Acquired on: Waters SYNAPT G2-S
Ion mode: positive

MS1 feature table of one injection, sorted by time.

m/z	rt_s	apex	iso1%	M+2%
236.938	12	2.9e2	-	-
143.962	12	2.2e2	-	-
323.835	12	1.7e2	-	-
116.977	15	2.1e2	-	-
624.631	15	1.4e2	-	-
127.955	15	7.9e1	-	-
125.985	17	3.0e2	-	-
194.118	17	1.6e2	-	-
210.931	17	1.5e2	-	-
113.940	17	9.4e1	-	-
222.960	18	3.2e2	-	-
413.266	18	1.9e2	-	-
240.891	18	1.4e2	-	-
130.009	20	2.7e2	-	-
410.766	20	1.8e2	-	-
392.815	20	1.5e2	-	-
114.971	21	3.4e2	-	-
323.829	21	2.7e2	-	-
303.884	21	1.6e2	-	-
182.984	22	1.6e2	-	-
453.786	22	1.2e2	-	-
90.903	22	1.1e2	-	-
234.930	22	8.9e1	-	-
98.970	23	3.9e2	-	-
167.917	23	3.3e2	-	-
223.906	23	2.6e2	-	-
193.907	23	1.6e2	-	-
245.893	23	1.6e2	-	-
165.911	23	1.0e2	-	-
341.839	23	8.8e1	-	-
89.940	24	2.3e2	-	-
259.856	24	1.3e2	-	-
173.930	24	1.3e2	-	-
110.009	24	6.6e1	-	-
158.961	25	2.5e2	-	-
259.893	25	2.2e2	-	-
97.960	25	1.7e2	-	-
218.924	28	1.9e2	-	-
209.980	28	8.0e1	-	-
98.984	29	2.2e2	-	-
318.792	29	2.1e2	-	-
290.857	29	1.9e2	-	-
163.038	29	1.8e2	-	-
161.011	29	1.6e2	-	-
280.870	29	1.6e2	-	-
219.054	29	1.2e2	-	-
242.884	30	4.3e2	-	-
152.903	30	1.7e2	-	-
96.938	30	1.1e2	-	-
216.870	30	9.7e1	-	-
313.846	30	7.4e1	-	-
111.968	31	4.3e2	-	-
243.883	31	1.5e2	-	-
256.888	31	1.4e2	-	-
195.930	31	1.2e2	-	-
170.977	32	1.9e2	-	-
285.877	32	9.6e1	-	-
104.009	34	4.0e2	-	-
138.971	34	2.6e2	-	-
301.073	34	2.0e2	-	-
413.268	34	1.6e2	-	-
114.947	34	1.4e2	-	-
392.817	34	1.2e2	-	-
161.095	35	2.3e2	-	-
117.935	35	1.5e2	-	-
262.856	36	3.4e2	-	-
153.910	36	2.5e2	-	-
197.894	36	1.5e2	-	-
112.979	36	7.9e1	-	-
214.913	37	1.6e2	-	-
199.181	37	1.2e2	-	-
140.974	37	9.6e1	-	-
158.975	37	8.5e1	-	-
141.002	40	1.9e2	-	-
140.968	40	1.6e2	-	-
109.969	40	1.4e2	-	-
176.984	40	1.3e2	-	-
277.878	40	1.3e2	-	-
229.139	40	9.6e1	-	-
111.983	40	9.4e1	-	-
167.916	42	2.0e2	-	-
222.959	42	1.9e2	-	-
208.945	42	1.6e2	-	-
114.967	43	3.5e2	-	-
412.760	43	2.0e2	-	-
154.980	43	1.7e2	-	-
145.035	43	1.7e2	-	-
176.981	43	8.9e1	-	-
239.887	43	1.8e2	-	-
256.888	43	1.4e2	-	-
88.014	43	1.1e2	-	-
172.975	45	3.7e2	-	-
194.937	45	2.4e2	-	-
412.764	46	1.8e2	-	-
138.986	46	1.2e2	-	-
302.818	46	1.1e2	-	-
413.260	46	1.1e2	-	-
197.893	46	9.9e1	-	-
142.965	47	3.2e2	-	-
191.143	47	2.1e2	-	-
307.857	47	2.0e2	-	-
363.789	47	1.7e2	-	-
128.982	47	1.1e2	-	-
158.972	47	1.0e2	-	-
261.910	47	9.7e1	-	-
341.841	48	1.3e2	-	-
208.940	48	8.0e1	-	-
192.945	49	4.7e2	-	-
194.118	49	2.6e2	-	-
154.990	49	9.5e1	-	-
137.964	49	4.3e2	-	-
280.098	49	4.3e2	-	-
95.974	49	3.6e2	-	-
98.985	49	2.2e2	-	-
153.910	49	2.0e2	-	-
197.898	49	1.7e2	-	-
293.852	49	1.5e2	-	-
248.862	49	1.2e2	-	-
189.937	51	2.9e2	-	-
168.955	51	1.1e2	-	-
99.969	53	3.4e2	-	-
262.856	53	3.0e2	-	-
214.895	53	7.4e1	-	-
190.931	54	3.2e2	-	-
179.064	54	1.6e2	-	-
194.115	54	1.5e2	-	-
191.919	54	1.5e2	-	-
277.879	54	1.4e2	-	-
155.973	54	1.3e2	-	-
348.884	54	7.0e1	-	-
192.940	55	3.4e2	-	-
126.987	55	2.3e2	-	-
186.899	55	2.0e2	-	-
189.933	55	1.8e2	-	-
135.991	55	1.4e2	-	-
347.816	56	3.0e2	-	-
185.892	56	2.4e2	-	-
133.926	56	2.0e2	-	-
142.960	56	1.8e2	-	-
177.957	56	1.7e2	-	-
217.937	56	1.1e2	-	-
182.961	57	4.0e2	-	-
161.012	57	2.1e2	-	-
145.035	57	1.6e2	-	-
122.059	57	1.2e2	-	-
82.013	58	4.6e2	-	-
134.942	58	2.2e2	-	-
331.839	58	1.5e2	-	-
125.986	59	4.0e2	-	-
279.863	59	3.2e2	-	-
261.906	59	3.1e2	-	-
68.982	59	2.8e2	-	-
156.890	59	2.6e2	-	-
101.965	59	2.2e2	-	-
149.952	59	2.0e2	-	-
161.979	59	1.8e2	-	-
118.921	59	1.0e2	-	-
201.887	59	4.7e2	-	-
198.939	59	4.3e2	-	-
103.955	59	2.9e2	-	-
307.857	59	2.4e2	-	-
112.005	59	1.9e2	-	-
266.930	62	5.4e2	-	-
282.902	62	3.2e2	-	-
272.946	62	3.1e2	-	-
334.914	62	2.5e2	-	-
386.927	62	2.4e2	-	-
144.981	62	1.6e2	-	-
344.023	62	4.5e2	-	-
139.988	62	3.5e2	-	-
141.109	62	2.0e2	-	-
173.008	62	1.6e2	-	-
105.953	62	1.6e2	-	-
286.104	62	1.4e2	-	-
157.168	62	1.1e2	-	-
240.000	63	5.1e2	-	-
334.068	63	3.3e2	-	-
75.002	63	3.2e2	-	-
167.033	63	2.0e2	-	-
161.053	63	2.0e2	-	-
396.038	63	1.8e2	-	-
448.050	63	1.7e2	-	-
176.963	63	3.3e2	-	-
439.096	63	3.3e2	-	-
255.970	63	3.1e2	-	-
595.137	63	2.6e2	-	-
174.954	63	2.3e2	-	-
149.023	63	2.1e2	-	-
656.105	63	1.8e2	-	-
409.941	63	1.7e2	-	-
526.142	63	1.4e2	-	-
258.973	63	3.1e2	-	-
193.968	63	2.4e2	-	-
199.974	63	1.8e2	-	-
631.177	64	5.9e2	-	-
318.095	64	4.4e2	-	-
308.985	64	4.0e2	-	-
335.068	64	3.8e2	-	-
331.997	64	3.7e2	-	-
629.172	64	3.4e2	-	-
543.124	64	2.9e2	-	-
682.185	64	2.9e2	-	-
226.968	64	2.5e2	-	-
269.871	64	2.1e2	-	-
369.104	64	2.0e2	-	-
344.899	64	1.4e2	-	-
59.029	66	5.9e2	-	-
370.107	66	5.0e2	-	-
578.161	66	4.9e2	-	-
630.174	66	4.8e2	-	-
423.122	66	4.4e2	-	-
178.029	66	3.9e2	-	-
527.151	66	3.7e2	-	-
279.983	66	3.5e2	-	-
239.997	66	3.4e2	-	-
221.961	66	3.4e2	-	-
475.137	66	3.2e2	-	-
152.945	66	3.2e2	-	-
683.192	66	2.8e2	-	-
111.043	66	2.7e2	-	-
208.936	66	2.7e2	-	-
187.986	66	2.6e2	-	-
231.043	66	2.6e2	-	-
229.914	66	2.3e2	-	-
621.069	66	2.3e2	-	-
449.053	66	2.2e2	-	-
829.114	66	1.7e2	-	-
579.161	66	4.4e2	-	-
215.069	66	4.2e2	-	-
359.998	66	2.5e2	-	-
220.932	67	2.2e2	-	-
157.104	67	2.2e2	-	-
282.056	67	1.5e2	-	-
397.289	67	3.0e2	-	-
253.931	67	2.9e2	-	-
213.167	67	2.6e2	-	-
258.887	67	2.3e2	-	-
201.919	67	1.8e2	-	-
125.984	67	1.6e2	-	-
285.102	69	4.1e2	-	-
193.906	70	1.6e2	-	-
151.923	71	3.7e2	-	-
258.884	71	3.0e2	-	-
214.918	71	2.9e2	-	-
144.982	71	2.0e2	-	-
116.028	71	1.9e2	-	-
146.981	71	1.5e2	-	-
192.946	72	5.1e2	-	-
217.859	72	2.9e2	-	-
130.966	72	2.4e2	-	-
141.935	72	1.7e2	-	-
191.917	72	1.6e2	-	-
135.992	72	1.3e2	-	-
268.909	73	5.6e2	-	-
170.977	73	3.7e2	-	-
195.910	73	3.5e2	-	-
124.956	73	2.6e2	-	-
194.938	73	2.5e2	-	-
167.917	73	1.3e2	-	-
243.883	73	1.1e2	-	-
307.853	73	7.5e1	-	-
209.927	74	5.1e2	-	-
236.937	74	2.9e2	-	-
172.976	74	2.4e2	-	-
184.993	74	2.1e2	-	-
348.885	74	1.4e2	-	-
296.905	74	1.4e2	-	-
245.890	74	1.3e2	-	-
116.977	74	1.0e2	-	-
191.939	75	5.7e2	-	-
296.842	75	9.0e1	-	-
171.149	76	2.1e2	-	-
209.980	76	2.0e2	-	-
114.960	76	1.8e2	-	-
168.953	76	1.7e2	-	-
134.942	76	1.4e2	-	-
138.988	76	1.0e2	-	-
195.912	78	5.9e2	-	-
213.888	78	2.5e2	-	-
392.811	78	1.7e2	-	-
92.967	78	1.7e2	-	-
624.129	78	1.5e2	-	-
127.979	79	4.1e2	-	-
183.112	79	2.5e2	-	-
175.919	79	2.4e2	-	-
138.972	79	2.4e2	-	-
309.851	79	1.8e2	-	-
126.987	79	1.5e2	-	-
173.930	79	1.3e2	-	-
93.974	79	1.3e2	-	-
140.996	79	1.2e2	-	-
191.942	80	4.0e2	-	-
136.062	80	3.5e2	-	-
112.956	80	2.6e2	-	-
279.863	80	2.5e2	-	-
86.953	80	2.2e2	-	-
105.954	80	1.5e2	-	-
223.909	80	1.4e2	-	-
109.969	81	1.6e2	-	-
269.910	81	1.4e2	-	-
131.951	81	1.2e2	-	-
112.972	81	1.1e2	-	-
187.126	81	6.4e1	-	-
139.963	81	3.4e2	-	-
209.923	81	2.6e2	-	-
101.964	81	1.6e2	-	-
280.869	81	1.6e2	-	-
307.858	81	1.5e2	-	-
161.011	81	1.5e2	-	-
178.908	81	1.4e2	-	-
323.835	81	9.0e1	-	-
616.648	82	2.3e2	-	-
101.939	82	1.5e2	-	-
197.893	82	1.2e2	-	-
191.144	83	2.1e2	-	-
155.974	83	1.7e2	-	-
259.887	83	1.1e2	-	-
251.907	83	1.0e2	-	-
136.075	83	8.3e1	-	-
241.883	84	5.1e2	-	-
141.983	84	3.6e2	-	-
98.973	84	2.0e2	-	-
98.984	84	1.8e2	-	-
429.237	84	1.2e2	-	-
140.068	84	1.2e2	-	-
99.934	84	1.0e2	-	-
166.958	85	2.8e2	-	-
301.073	85	2.4e2	-	-
219.934	85	2.2e2	-	-
114.971	85	2.1e2	-	-
144.981	85	1.9e2	-	-
90.904	85	1.2e2	-	-
192.938	86	2.5e2	-	-
176.984	86	2.5e2	-	-
214.914	86	2.2e2	-	-
163.038	86	1.1e2	-	-
181.932	87	4.4e2	-	-
156.041	87	3.8e2	-	-
140.961	87	1.2e2	-	-
186.899	87	9.9e1	-	-
179.917	88	2.7e2	-	-
110.008	88	1.3e2	-	-
94.965	90	3.2e2	-	-
262.856	90	2.2e2	-	-
138.963	90	2.1e2	-	-
244.865	90	1.4e2	-	-
309.932	90	7.4e1	-	-
258.885	91	4.1e2	-	-
171.146	91	1.8e2	-	-
173.869	91	1.6e2	-	-
296.903	91	1.1e2	-	-
161.094	91	1.0e2	-	-
75.002	91	7.5e1	-	-
122.059	92	1.6e2	-	-
130.007	92	1.5e2	-	-
158.960	92	1.0e2	-	-
189.941	92	1.0e2	-	-
131.929	94	2.7e2	-	-
114.983	94	2.3e2	-	-
261.906	94	1.8e2	-	-
183.921	94	1.7e2	-	-
317.047	94	9.0e1	-	-
131.931	95	1.8e2	-	-
191.935	95	1.6e2	-	-
156.888	95	9.9e1	-	-
210.932	95	8.7e1	-	-
114.965	96	4.3e2	-	-
190.933	96	3.5e2	-	-
154.981	96	3.0e2	-	-
112.978	96	1.2e2	-	-
93.975	97	2.3e2	-	-
92.967	97	1.6e2	-	-
234.863	97	1.1e2	-	-
143.979	97	9.6e1	-	-
177.955	97	8.2e1	-	-
194.938	98	2.5e2	-	-
191.917	98	1.6e2	-	-
152.056	98	1.6e2	-	-
273.889	98	1.3e2	-	-
116.028	98	1.0e2	-	-
260.934	98	7.7e1	-	-
114.968	99	4.1e2	-	-
181.932	99	3.2e2	-	-
140.961	99	1.7e2	-	-
127.955	99	1.1e2	-	-
100.957	100	5.1e2	-	-
98.970	100	4.2e2	-	-
99.969	100	3.0e2	-	-
141.002	100	2.4e2	-	-
118.921	100	1.2e2	-	-
166.958	103	2.8e2	-	-
130.966	103	1.2e2	-	-
114.946	103	1.2e2	-	-
280.095	104	6.3e2	-	-
218.928	104	2.9e2	-	-
103.956	104	2.0e2	-	-
247.892	104	1.1e2	-	-
114.964	105	4.5e2	-	-
131.950	105	2.3e2	-	-
207.984	105	1.5e2	-	-
